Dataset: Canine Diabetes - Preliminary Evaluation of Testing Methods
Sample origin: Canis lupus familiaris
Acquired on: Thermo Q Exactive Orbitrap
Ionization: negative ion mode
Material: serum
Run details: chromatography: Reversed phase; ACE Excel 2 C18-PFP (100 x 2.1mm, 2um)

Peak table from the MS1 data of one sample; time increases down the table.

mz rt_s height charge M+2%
494.1440 457 1.4e5 - -
377.0302 457 8.4e4 - -
247.0716 457 7.2e4 - -
164.0466 457 6.6e4 - -
251.0183 457 6.2e4 - -
145.0618 457 6.1e4 - -
264.0610 457 5.8e4 - -
229.0616 457 5.2e4 - -
148.9546 457 4.9e4 - -
217.1080 457 4.0e4 - -
293.0511 457 3.9e4 - -
186.0774 457 3.8e4 - -
198.0519 457 3.8e4 - -
217.0983 457 3.8e4 - -
165.0193 458 4.9e5 1 -
133.0143 458 4.4e5 - -
116.0503 458 3.5e5 - -
339.0573 458 3.1e5 1 -
497.1417 458 3.0e5 1 -
132.9951 458 2.3e5 - -
80.9744 458 1.9e5 - -
655.2254 458 1.7e5 - -
181.0000 458 1.4e5 - -
187.0613 458 1.3e5 - -
116.0353 458 1.2e5 - -
218.9970 458 1.1e5 - -
301.0598 458 1.1e5 - -
179.0563 458 1.1e5 - -
225.0628 458 1.0e5 - -
216.9814 458 9.4e4 - -
507.0979 458 9.1e4 - -
217.0618 458 8.8e4 - -
117.0194 458 8.0e4 - -
210.9720 458 7.7e4 - -
323.0414 458 7.6e4 - -
217.0178 458 7.4e4 - -
82.9537 458 7.3e4 - -
94.9804 458 7.0e4 - -
215.0923 458 6.9e4 - -
231.0876 458 6.8e4 - -
215.0023 458 6.6e4 - -
189.0772 458 6.5e4 - -
201.0772 458 6.2e4 - -
315.0594 458 5.8e4 - -
262.0720 458 5.8e4 - -
336.0597 458 5.6e4 - -
154.0622 458 5.6e4 - -
559.1124 458 5.5e4 - -
148.0517 458 5.5e4 - -
497.0690 458 5.3e4 - -
487.1131 458 5.1e4 - -
138.0197 458 5.0e4 - -
273.0967 458 4.8e4 - -
217.0721 458 4.6e4 - -
213.0774 458 4.2e4 - -
199.0070 458 3.8e4 - -
188.9867 458 3.8e4 - -
129.0195 458 3.7e4 - -
210.0884 459 1.7e5 - -
136.0403 459 1.7e5 - -
175.0250 459 1.5e5 - -
209.0692 459 1.5e5 - -
380.0600 459 1.2e5 - -
113.0243 459 1.2e5 - -
97.0041 459 1.1e5 - -
202.0720 459 1.1e5 - -
349.0122 459 9.2e4 - -
140.0466 459 9.2e4 - -
323.0119 459 9.2e4 - -
329.0290 459 7.8e4 - -
259.1186 459 7.3e4 - -
228.0882 459 7.2e4 - -
294.1015 459 5.8e4 - -
258.0982 459 5.8e4 - -
158.0609 459 5.5e4 - -
243.0876 459 4.9e4 - -
344.0800 459 4.4e4 - -
185.0820 459 4.0e4 - -
372.0934 459 3.4e5 - -
401.0276 459 8.2e4 - -
163.0625 459 4.3e4 - -
261.0073 460 1.6e5 - -
273.0127 460 7.4e4 - -
215.0823 460 3.9e4 1 -
317.9930 461 4.1e5 1 -
226.0276 461 3.9e5 - -
245.9938 461 3.4e5 - -
324.0100 461 1.9e5 - -
216.0298 461 1.7e5 - -
300.0124 461 1.4e5 - -
228.0243 461 1.3e5 - -
385.9808 461 1.1e5 - -
247.9908 461 1.1e5 - -
304.0436 461 9.6e4 - -
245.1029 461 8.9e4 - -
287.9599 461 8.3e4 - -
278.0303 461 6.8e4 - -
234.0404 461 6.3e4 - -
234.9917 461 6.0e4 - -
223.1086 462 2.8e5 - -
259.1082 462 2.7e5 - -
152.9786 462 1.8e5 - -
170.8333 462 5.1e4 - -
138.0561 463 3.4e5 - -
184.0616 463 2.2e5 - -
182.0460 463 1.9e5 - -
127.0402 463 1.3e5 - -
198.9363 463 7.8e4 - -
133.9680 463 6.8e4 - -
228.0511 463 6.1e4 - -
123.0327 463 4.6e4 - -
107.0361 464 4.8e4 - -
249.0880 464 3.4e5 - -
146.9611 464 2.0e5 - -
222.0804 464 1.2e5 - -
240.0854 464 8.8e4 - -
293.1141 465 4.7e5 - -
212.0023 465 2.6e5 - -
200.9862 467 2.8e5 1 -
233.1030 467 9.3e4 - -
350.1277 467 8.5e4 - -
181.0141 467 4.4e4 - -
203.0019 468 3.4e5 - -
270.0076 468 1.1e5 - -
235.0258 468 1.0e5 - -
292.0861 468 5.9e4 - -
240.9280 468 4.9e4 - -
199.0589 469 1.5e5 - -
371.0981 469 1.5e5 - -
231.0333 469 1.2e5 - -
261.0289 469 4.4e4 - -
189.0300 469 3.8e4 - -
211.0611 470 3.7e5 - -
202.0721 470 2.4e5 - -
327.0155 470 1.1e5 - -
137.0244 470 5.1e4 - -
201.0769 470 8.1e4 - -
203.0925 470 7.6e4 - -
175.0250 470 4.9e4 - -
229.0175 470 4.1e4 - -
203.0564 470 3.7e4 - -
181.0486 472 9.0e4 - -
241.1193 472 4.4e4 - -
226.0698 472 1.3e5 - -
212.0023 472 1.1e5 - -
171.0664 472 8.2e4 - -
234.9741 472 4.4e4 - -
183.0662 473 1.7e5 - -
248.0961 473 1.2e5 - -
188.1291 473 1.1e5 - -
169.0507 474 5.2e4 - -
125.0609 474 5.0e4 - -
231.9543 474 3.8e4 - -
178.0509 476 1.4e5 - -
243.1712 476 1.1e5 - -
297.0615 476 5.6e4 - -
94.9247 476 4.8e4 - -
282.9893 477 1.4e5 - -
260.0232 477 9.3e4 - -
127.0765 477 7.1e4 - -
273.1241 477 5.9e4 - -
263.1036 478 4.8e5 - -
180.9731 478 4.1e5 1 -
242.9967 478 7.0e4 - -
239.0556 478 3.8e4 - -
291.1349 478 4.9e5 - -
162.8392 478 4.7e5 - -
303.0810 478 3.9e5 1 -
142.0661 478 3.3e5 1 -
230.9967 478 2.4e5 - -
162.0232 478 2.1e5 - -
261.0878 478 1.9e5 - -
164.8361 478 1.4e5 - -
349.0868 478 9.8e4 - -
230.9558 478 7.0e4 - -
359.0982 478 6.4e4 - -
205.1081 478 6.0e4 - -
157.0508 478 5.7e4 - -
349.0690 478 5.2e4 - -
377.1463 479 2.6e5 - -
261.0289 479 2.4e5 - -
189.0300 479 2.3e5 - -
153.0557 479 1.6e5 - -
178.0180 479 1.5e5 - -
319.0757 479 1.3e5 - -
267.0461 479 1.3e5 - -
302.0703 479 1.2e5 - -
216.0487 479 9.0e4 - -
191.0270 479 7.0e4 - -
329.0164 479 6.4e4 - -
85.0654 479 6.1e4 - -
255.0879 479 3.8e4 - -
303.0180 480 4.1e5 1 -
227.9972 480 5.4e4 - -
169.0508 480 5.2e4 - -
125.0609 480 3.9e4 - -
297.0049 481 3.8e5 1 -
218.9967 481 2.0e5 - -
187.0070 481 1.2e5 - -
297.0612 481 7.8e4 - -
215.0924 481 5.9e4 - -
279.0542 481 5.6e4 - -
226.0873 482 2.9e5 1 -
273.0913 482 2.2e5 1 -
358.9755 482 7.4e4 - -
181.0507 482 5.7e4 - -
240.0853 483 2.9e5 - -
130.0874 483 1.3e5 - -
371.0982 483 3.6e4 - -
317.0335 484 4.7e5 1 -
121.0296 484 3.4e5 - -
258.9917 484 1.3e5 - -
241.1194 484 1.0e5 - -
304.0860 485 9.7e4 - -
258.0075 485 3.9e4 - -
230.9967 485 3.4e5 1 19
167.0384 485 3.2e5 - -
226.0697 485 3.0e5 - -
203.0827 485 2.4e5 - -
333.0285 486 4.4e5 - -
203.0020 486 3.1e5 - -
345.0403 486 2.1e5 - -
180.0666 486 1.7e5 1 -
171.0664 486 1.2e5 - -
203.0925 486 1.1e5 - -
164.9570 486 1.1e5 - -
127.0765 486 1.1e5 - -
261.0879 486 1.1e5 - -
164.1023 486 6.9e4 - -
253.0566 486 6.8e4 - -
92.9276 486 6.4e4 - -
240.9847 486 6.4e4 - -
239.0567 486 4.8e4 - -
256.9761 487 1.4e5 1 -
291.0180 487 1.2e5 - -
440.2515 488 8.7e4 - -
153.0193 488 7.5e4 - -
201.1133 489 1.8e5 - -
135.0452 489 1.6e5 - -
328.0835 490 6.1e4 - -
185.0278 491 2.5e5 1 -
196.0615 491 5.1e4 - -
277.0021 491 4.5e4 - -
331.9904 492 7.4e4 - -
258.9916 492 4.1e5 1 -
278.1429 493 6.8e4 - -
350.1277 493 5.7e4 - -
302.0557 494 3.6e5 - -
230.0564 494 2.9e5 - -
279.9895 494 2.3e5 1 -
308.0729 494 2.0e5 - -
208.0746 494 1.8e5 - -
232.1170 494 1.8e5 - -
340.9947 494 1.2e5 - -
370.0430 494 9.9e4 - -
231.0324 494 8.5e4 - -
193.0500 494 6.9e4 - -
154.9742 494 6.7e4 - -
269.9610 494 6.3e4 - -
79.9566 494 5.6e4 - -
402.9648 494 3.7e4 - -
306.1016 495 2.6e5 - -
145.0870 495 1.1e5 - -
229.1080 495 5.6e4 - -
341.9601 495 4.3e4 - -
347.9770 495 4.1e4 - -
74.0237 496 1.4e5 - -
157.0871 496 1.3e5 - -
188.0932 496 7.5e4 - -
246.9917 496 5.0e4 - -
322.0243 497 1.7e5 - -
250.0252 497 1.5e5 - -
228.0432 497 1.2e5 - -
328.0412 497 9.1e4 - -
213.0767 497 3.8e4 - -
250.0720 498 2.6e5 - -
371.1346 498 1.5e5 1 -
263.0229 498 1.6e5 - -
199.0975 498 8.3e4 - -
185.0279 498 7.5e4 - -
190.0513 499 6.2e4 - -
240.9812 499 4.4e4 - -
247.1186 500 2.1e5 - -
325.0897 500 1.5e5 - -
304.9139 500 1.3e5 - -
202.1085 500 1.2e5 - -
213.9639 501 1.2e5 - -
242.0129 501 9.5e4 - -
309.1012 501 4.1e4 - -
308.1172 502 1.7e5 - -
225.1130 502 6.6e4 - -
102.9566 503 4.9e5 - -
104.9537 503 1.8e5 - -
227.0538 503 6.3e4 - -
181.0539 503 4.4e4 - -
292.1224 504 5.9e4 - -
215.0924 504 4.0e4 - -
255.9244 504 3.7e4 - -
236.0928 505 1.0e5 - -
153.0193 505 6.6e4 - -
185.0820 505 6.3e4 - -
265.0748 505 5.5e4 - -
203.0827 505 5.1e4 - -
186.0772 505 5.1e4 - -
254.0129 505 4.5e4 - -
207.0774 505 2.4e5 - -
202.1086 505 2.2e5 - -
164.0718 505 1.6e5 - -
217.1079 505 9.9e4 - -
209.0456 505 4.2e4 - -
243.9742 506 4.4e5 1 7
84.0449 506 2.3e5 - -
302.1145 506 2.3e5 - -
231.0077 506 1.9e5 - -
187.0072 506 4.7e4 - -
239.9975 506 4.0e4 - -
279.0177 507 4.0e5 1 -
334.0277 507 3.6e5 - -
262.0284 507 3.2e5 - -
340.0446 507 2.1e5 - -
220.0648 507 1.3e5 1 -
264.0252 507 1.1e5 - -
240.0468 507 1.1e5 - -
402.0152 507 8.8e4 - -
323.9990 507 4.9e4 - -
347.1347 507 4.3e4 - -
230.0127 508 4.8e5 - -
186.1136 509 1.3e5 - -
219.1236 509 4.6e4 - -
172.0981 510 1.2e5 - -
361.2232 510 1.2e5 - -
128.8781 510 6.8e4 - -
71.0127 510 4.3e4 - -
164.8361 511 4.1e5 - -
114.0195 511 4.1e5 - -
322.0517 511 3.9e5 - -
290.0411 511 3.4e5 - -
157.0870 511 2.1e5 - -
170.8709 511 1.8e5 - -
384.0224 511 1.7e5 - -
243.0329 511 1.2e5 - -
257.9340 511 1.2e5 - -
172.8679 511 1.1e5 - -
362.0406 511 1.0e5 - -
292.0379 511 1.0e5 - -
126.8811 511 8.9e4 - -
158.8468 511 7.5e4 - -
312.0234 511 7.3e4 - -
170.8334 511 7.0e4 - -
390.0387 511 5.3e4 - -
166.8332 511 5.3e4 - -
172.8304 511 5.2e4 - -
203.0018 511 5.1e4 - -
241.9617 511 4.8e4 - -
168.8362 511 4.6e4 - -
184.0979 512 1.5e5 - -
179.0386 512 4.1e4 - -
167.0351 512 4.0e4 - -
261.1343 512 7.0e4 1 -
107.0501 513 2.1e5 - -
257.0343 513 1.8e5 - -
263.0510 513 1.0e5 - -
219.0273 513 8.7e4 - -
111.0815 513 4.0e4 - -
236.0563 513 3.9e4 - -
280.9665 513 3.8e4 - -
329.1601 513 3.7e4 - -
175.0974 514 3.7e5 1 -
344.8933 515 3.1e5 1 -
232.0284 515 2.7e5 - -
375.1113 516 2.0e5 1 -
336.0725 516 1.4e5 - -
190.0510 516 1.0e5 - -
283.1186 516 5.5e4 - -
193.0352 516 4.5e4 - -
317.1242 516 4.3e4 - -
232.9145 517 9.1e4 - -
218.0459 517 6.7e4 - -
260.9648 517 6.0e4 - -
254.0231 517 3.9e4 - -
136.0404 518 6.3e4 - -
204.0279 518 5.6e4 - -
344.0808 519 8.3e4 - -
254.9946 519 1.4e5 - -
93.0075 519 8.0e4 - -
107.0495 519 5.3e4 - -
245.1394 519 5.2e4 - -
229.1081 519 3.7e4 - -
154.8986 520 4.7e4 - -
166.9243 521 1.7e5 - -
346.0965 521 9.0e4 - -
285.0978 521 4.5e4 - -
226.0179 522 3.9e5 1 5
194.0821 522 2.5e5 - -
199.0976 522 1.9e5 - -
145.0869 522 6.7e4 - -
239.9973 522 4.7e4 - -
193.0351 522 4.2e4 - -
361.2231 523 4.8e5 1 -
190.0510 523 2.0e5 1 -
